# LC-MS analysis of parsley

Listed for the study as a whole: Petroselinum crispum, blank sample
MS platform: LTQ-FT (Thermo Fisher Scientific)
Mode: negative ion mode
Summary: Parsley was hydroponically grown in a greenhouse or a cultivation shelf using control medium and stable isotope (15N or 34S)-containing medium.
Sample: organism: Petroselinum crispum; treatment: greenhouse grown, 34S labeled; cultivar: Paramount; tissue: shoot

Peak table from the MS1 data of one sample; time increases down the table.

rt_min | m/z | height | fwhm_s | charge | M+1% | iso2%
16.02 | 387.114 | 3.2e4 | 46 | - | - | -
16.11 | 341.109 | 2.0e4 | 118 | - | - | -
16.16 | 191.020 | 2.3e4 | 27 | - | - | -
17.67 | 387.114 | 2.3e4 | 44 | - | - | -
17.77 | 685.182 | 2.0e4 | 197 | 1 | 30 | -
18.70 | 517.141 | 2.6e4 | 86 | 1 | 19 | 3
20.41 | 549.167 | 7.7e4 | 16 | 1 | 16 | 3
20.41 | 503.161 | 5.6e4 | 16 | 1 | 15 | 2
20.41 | 643.172 | 2.6e4 | 44 | 1 | 26 | -
20.41 | 637.183 | 1.8e4 | 16 | 1 | 21 | 4
20.57 | 387.114 | 2.7e4 | 126 | - | - | -
20.62 | 603.178 | 4.7e4 | 18 | - | - | -
20.62 | 343.125 | 4.4e4 | 9 | 1 | 10 | -
20.62 | 297.119 | 4.3e4 | 10 | 1 | 9 | -
20.67 | 563.183 | 2.8e4 | 10 | 1 | 18 | -
20.67 | 519.157 | 2.1e4 | 10 | 1 | 25 | -
20.70 | 306.077 | 9.7e4 | 11 | - | - | -
20.70 | 646.157 | 5.5e4 | 6 | - | - | -
20.70 | 570.153 | 3.4e4 | 6 | - | - | -
20.70 | 346.056 | 2.9e4 | 9 | - | - | -
20.70 | 928.252 | 2.7e4 | 6 | - | - | -
20.70 | 261.073 | 2.6e4 | 9 | - | - | -
20.70 | 655.136 | 2.6e4 | 6 | - | - | -
20.70 | 644.162 | 2.3e4 | 15 | - | - | -
20.70 | 613.161 | 2.2e4 | 6 | - | - | -
20.70 | 912.277 | 1.9e4 | 6 | - | - | -
20.73 | 662.101 | 5.4e4 | 9 | 1 | 19 | -
20.73 | 431.177 | 4.1e4 | 9 | 1 | 17 | -
20.73 | 475.167 | 2.9e4 | 11 | 1 | 16 | -
20.73 | 737.235 | 2.6e4 | 9 | - | - | -
20.73 | 971.180 | 2.6e4 | 6 | - | - | -
20.73 | 563.219 | 2.4e4 | 6 | - | - | -
20.73 | 441.089 | 2.3e4 | 9 | 1 | 18 | -
20.73 | 738.239 | 2.2e4 | 9 | - | - | -
21.04 | 191.019 | 2.4e4 | 24 | 1 | 5 | -
21.10 | 191.020 | 2.6e4 | 21 | 1 | 5 | -
21.15 | 421.002 | 3.0e4 | 19 | 1 | 11 | 6
21.46 | 295.103 | 6.9e4 | 22 | 1 | 8 | 1
23.04 | 387.114 | 2.0e4 | 121 | - | - | -
23.59 | 613.140 | 3.7e4 | 27 | 1 | 18 | 104
25.02 | 661.182 | 5.9e4 | 51 | 1 | 23 | 5
25.61 | 473.133 | 3.0e4 | 11 | - | - | -
25.66 | 389.109 | 3.2e4 | 61 | 1 | 14 | -
25.66 | 359.099 | 2.4e4 | 14 | - | - | -
25.71 | 645.188 | 6.2e4 | 34 | 1 | 23 | -
26.03 | 387.093 | 7.0e4 | 13 | 1 | 15 | 1
26.03 | 536.113 | 2.3e4 | 52 | 1 | 19 | -
26.12 | 538.108 | 9.9e4 | 52 | 1 | 17 | 99
26.17 | 339.130 | 5.9e4 | 16 | 1 | 12 | -
26.17 | 385.135 | 4.8e4 | 13 | 1 | 11 | -
26.17 | 477.125 | 2.2e4 | 63 | 1 | 18 | 4
26.34 | 421.135 | 6.5e4 | 27 | 1 | 14 | 2
26.34 | 375.130 | 3.0e4 | 22 | 1 | 13 | -
26.34 | 439.146 | 1.8e4 | 16 | 1 | 14 | 3
26.62 | 393.177 | 2.5e4 | 17 | 1 | 15 | -
26.81 | 409.172 | 3.8e4 | 68 | - | - | -
26.81 | 357.140 | 2.2e4 | 11 | 1 | 10 | -
26.90 | 309.119 | 4.0e4 | 32 | - | - | -
27.03 | 389.109 | 7.4e4 | 13 | 1 | 12 | 2
27.07 | 363.166 | 2.0e4 | 16 | 1 | 15 | -
27.21 | 451.146 | 1.9e4 | 16 | 1 | 20 | -
27.25 | 536.113 | 6.3e4 | 11 | 1 | 16 | -
27.30 | 591.214 | 2.6e4 | 16 | 1 | 22 | -
27.34 | 671.240 | 8.1e4 | 13 | 1 | 25 | 4
27.34 | 375.130 | 5.7e4 | 13 | 1 | 15 | -
27.34 | 659.277 | 3.3e4 | 42 | 1 | 31 | 6
27.34 | 357.119 | 1.7e4 | 16 | 1 | 16 | -
27.42 | 477.125 | 5.9e4 | 13 | 1 | 20 | 2
27.56 | 395.156 | 3.6e4 | 21 | - | - | -
27.56 | 591.214 | 3.0e4 | 11 | 1 | 18 | -
27.56 | 691.266 | 2.0e4 | 16 | 1 | 28 | -
27.64 | 397.135 | 3.5e4 | 16 | 1 | 13 | -
27.69 | 511.203 | 2.1e4 | 13 | 1 | 21 | -
27.91 | 350.146 | 5.8e4 | 13 | 1 | 12 | -
27.91 | 507.172 | 4.0e4 | 15 | 1 | 26 | -
27.91 | 553.178 | 2.0e4 | 18 | 1 | 24 | -
27.95 | 350.072 | 2.6e4 | 29 | 1 | 12 | -
27.95 | 683.170 | 2.2e4 | 18 | 1 | 21 | -
28.03 | 395.156 | 6.4e4 | 21 | 1 | 15 | 2
28.03 | 807.296 | 4.3e4 | 21 | 1 | 31 | 7
28.03 | 839.285 | 3.1e4 | 16 | 1 | 37 | 8
28.07 | 441.161 | 7.9e4 | 21 | 1 | 14 | 2
28.17 | 361.114 | 2.9e4 | 14 | 1 | 12 | -
28.17 | 327.130 | 2.9e4 | 16 | 1 | 11 | -
28.30 | 887.251 | 5.1e4 | 10 | 1 | 31 | 9
28.30 | 891.280 | 4.7e4 | 12 | 1 | 38 | 9
28.30 | 683.170 | 2.7e4 | 12 | 1 | 23 | 4
28.30 | 681.174 | 1.7e4 | 12 | 1 | 22 | -
28.42 | 311.135 | 2.7e4 | 18 | 1 | 10 | -
28.51 | 409.172 | 9.2e4 | 13 | - | - | -
28.55 | 411.187 | 1.9e4 | 31 | 1 | 17 | -
28.60 | 517.160 | 6.6e4 | 34 | 1 | 15 | 3
28.64 | 407.156 | 6.1e4 | 13 | 1 | 17 | -
28.64 | 361.151 | 2.6e4 | 16 | 1 | 16 | -
28.64 | 535.167 | 2.0e4 | 16 | 1 | 25 | -
28.68 | 421.135 | 6.6e4 | 16 | 1 | 14 | -
28.73 | 461.130 | 4.4e4 | 13 | 1 | 16 | -
28.77 | 481.193 | 4.8e4 | 18 | 1 | 18 | -
28.77 | 541.214 | 3.2e4 | 31 | - | - | -
28.85 | 429.140 | 2.7e4 | 12 | 1 | 22 | -
28.89 | 565.177 | 5.1e4 | 12 | 1 | 23 | -
28.89 | 895.308 | 2.0e4 | 12 | 1 | 37 | -
28.93 | 401.167 | 3.7e4 | 15 | 1 | 14 | -
28.93 | 459.172 | 2.4e4 | 15 | 1 | 20 | -
28.93 | 413.167 | 1.9e4 | 13 | 1 | 18 | -
28.98 | 363.166 | 1.9e4 | 17 | - | - | -
29.02 | 323.135 | 2.5e4 | 31 | 1 | 9 | -
29.06 | 493.193 | 3.0e4 | 13 | 1 | 23 | -
29.06 | 611.219 | 2.0e4 | 13 | 1 | 29 | -
29.11 | 381.177 | 3.3e4 | 13 | 1 | 18 | -
29.11 | 389.109 | 2.1e4 | 13 | 1 | 16 | -
29.11 | 351.130 | 1.9e4 | 26 | - | - | -
29.15 | 409.172 | 1.0e5 | 21 | - | - | -
29.15 | 363.166 | 3.5e4 | 26 | 1 | 16 | -
29.15 | 507.172 | 3.1e4 | 21 | 1 | 22 | -
29.19 | 553.178 | 4.2e4 | 21 | 1 | 21 | 4
29.19 | 331.067 | 2.5e4 | 16 | 1 | 13 | -
29.24 | 353.145 | 1.1e5 | 13 | 1 | 13 | -
29.24 | 399.151 | 8.7e4 | 16 | 1 | 14 | -
29.24 | 471.172 | 3.1e4 | 18 | 1 | 17 | -
29.24 | 625.199 | 1.8e4 | 23 | 1 | 29 | 6
29.28 | 443.177 | 3.0e4 | 18 | 1 | 15 | -
29.28 | 397.172 | 2.4e4 | 23 | 1 | 15 | -
29.32 | 409.172 | 8.3e4 | 13 | - | - | -
29.37 | 347.099 | 4.1e4 | 16 | 1 | 13 | -
29.37 | 301.093 | 3.6e4 | 16 | 1 | 12 | -
29.37 | 346.114 | 2.8e4 | 16 | 1 | 13 | -
29.45 | 391.161 | 6.5e4 | 16 | 1 | 15 | -
29.50 | 455.177 | 5.4e4 | 26 | - | - | -
29.54 | 395.156 | 2.4e4 | 21 | 1 | 16 | -
29.58 | 513.219 | 4.1e4 | 18 | 1 | 18 | -
29.63 | 425.056 | 8.2e4 | 16 | 1 | 14 | -
29.63 | 441.161 | 2.9e4 | 18 | 1 | 16 | -
29.63 | 439.146 | 2.0e4 | 31 | 1 | 17 | -
29.67 | 423.060 | 4.8e4 | 16 | 1 | 13 | -
29.71 | 463.110 | 5.9e4 | 15 | 1 | 15 | -
29.88 | 409.135 | 9.9e4 | 31 | 1 | 13 | -
29.88 | 361.151 | 2.4e4 | 15 | 1 | 14 | -
29.92 | 407.156 | 5.8e4 | 15 | 1 | 14 | -
29.92 | 661.235 | 2.1e4 | 15 | 1 | 38 | -
29.97 | 593.173 | 3.0e4 | 20 | 1 | 24 | -
30.01 | 380.156 | 1.0e5 | 20 | 1 | 11 | -
30.01 | 599.162 | 1.0e5 | 13 | 1 | 24 | 4
30.01 | 323.135 | 2.7e4 | 25 | 1 | 13 | -
30.01 | 680.241 | 2.0e4 | 15 | 1 | 34 | -
30.05 | 345.083 | 9.5e4 | 18 | 1 | 12 | 2
30.05 | 615.193 | 2.4e4 | 13 | 1 | 26 | -
30.05 | 659.219 | 1.8e4 | 18 | 1 | 28 | -
30.14 | 433.135 | 7.3e4 | 15 | 1 | 15 | -
30.14 | 449.203 | 6.0e4 | 15 | 1 | 21 | -
30.14 | 479.141 | 3.7e4 | 15 | 1 | 15 | -
30.14 | 341.146 | 3.0e4 | 20 | 1 | 11 | -
30.18 | 405.140 | 4.2e4 | 36 | 1 | 15 | -
30.18 | 772.155 | 2.7e4 | 36 | 1 | 28 | 65
30.22 | 351.130 | 8.1e4 | 18 | 1 | 13 | 2
30.22 | 541.214 | 7.9e4 | 31 | 1 | 21 | 3
30.22 | 495.208 | 4.3e4 | 25 | 1 | 19 | -
30.22 | 521.188 | 3.5e4 | 28 | 1 | 22 | 3
30.27 | 353.145 | 7.3e4 | 15 | 1 | 14 | -
30.27 | 399.151 | 5.2e4 | 15 | 1 | 14 | -
30.31 | 379.161 | 2.6e4 | 13 | 1 | 14 | -
30.35 | 549.147 | 2.3e4 | 48 | 1 | 24 | -
30.44 | 363.166 | 3.7e4 | 18 | - | - | -
30.44 | 703.267 | 1.8e4 | 15 | 1 | 24 | -
30.48 | 491.177 | 2.8e4 | 28 | 1 | 23 | -
30.48 | 537.183 | 2.2e4 | 28 | 1 | 25 | -
30.56 | 381.177 | 2.7e4 | 15 | 1 | 14 | -
30.56 | 395.156 | 1.9e4 | 32 | 1 | 20 | -
30.61 | 561.186 | 4.1e4 | 23 | - | - | -
30.65 | 877.356 | 6.9e4 | 12 | 1 | 32 | 9
30.65 | 715.303 | 5.6e4 | 20 | 1 | 27 | 10
30.65 | 473.188 | 1.8e4 | 20 | 1 | 21 | -
30.69 | 481.193 | 2.9e4 | 20 | 1 | 18 | -
30.69 | 727.340 | 2.7e4 | 12 | 1 | 33 | -
30.69 | 721.276 | 2.6e4 | 17 | 1 | 30 | -
30.69 | 709.293 | 2.4e4 | 15 | 1 | 30 | -
30.69 | 945.309 | 2.4e4 | 12 | 1 | 39 | -
30.69 | 426.162 | 2.1e4 | 15 | 1 | 20 | -
30.69 | 719.281 | 1.8e4 | 17 | 1 | 28 | -
30.69 | 763.317 | 1.7e4 | 12 | 1 | 28 | 34
30.73 | 1159.469 | 3.1e4 | 12 | 1 | 53 | 21
30.73 | 399.133 | 3.1e4 | 15 | 1 | 14 | 19
30.73 | 357.103 | 2.8e4 | 30 | 1 | 20 | -
30.73 | 809.312 | 2.5e4 | 15 | 1 | 39 | -
30.77 | 673.293 | 6.3e4 | 22 | 1 | 33 | 7
30.77 | 445.139 | 6.1e4 | 17 | 1 | 13 | -
30.77 | 831.259 | 3.2e4 | 12 | 1 | 36 | 13
30.77 | 381.123 | 2.1e4 | 20 | 1 | 17 | -
30.77 | 355.107 | 1.7e4 | 30 | 1 | 16 | -
30.81 | 582.277 | 5.3e4 | 29 | 1 | 24 | -
30.81 | 789.229 | 2.1e4 | 17 | 1 | 30 | -
30.85 | 511.204 | 2.8e4 | 15 | 1 | 20 | -
30.85 | 218.104 | 2.2e4 | 10 | - | - | -
30.89 | 445.193 | 6.1e4 | 14 | 1 | 17 | -
30.89 | 371.156 | 2.5e4 | 14 | - | - | -
30.93 | 495.209 | 8.3e4 | 14 | 1 | 17 | -
30.93 | 309.119 | 6.3e4 | 24 | 1 | 11 | -
30.93 | 895.308 | 3.8e4 | 17 | 1 | 35 | 27
30.97 | 741.246 | 1.0e5 | 19 | 1 | 29 | 6
30.97 | 927.335 | 7.4e4 | 17 | 1 | 39 | 10
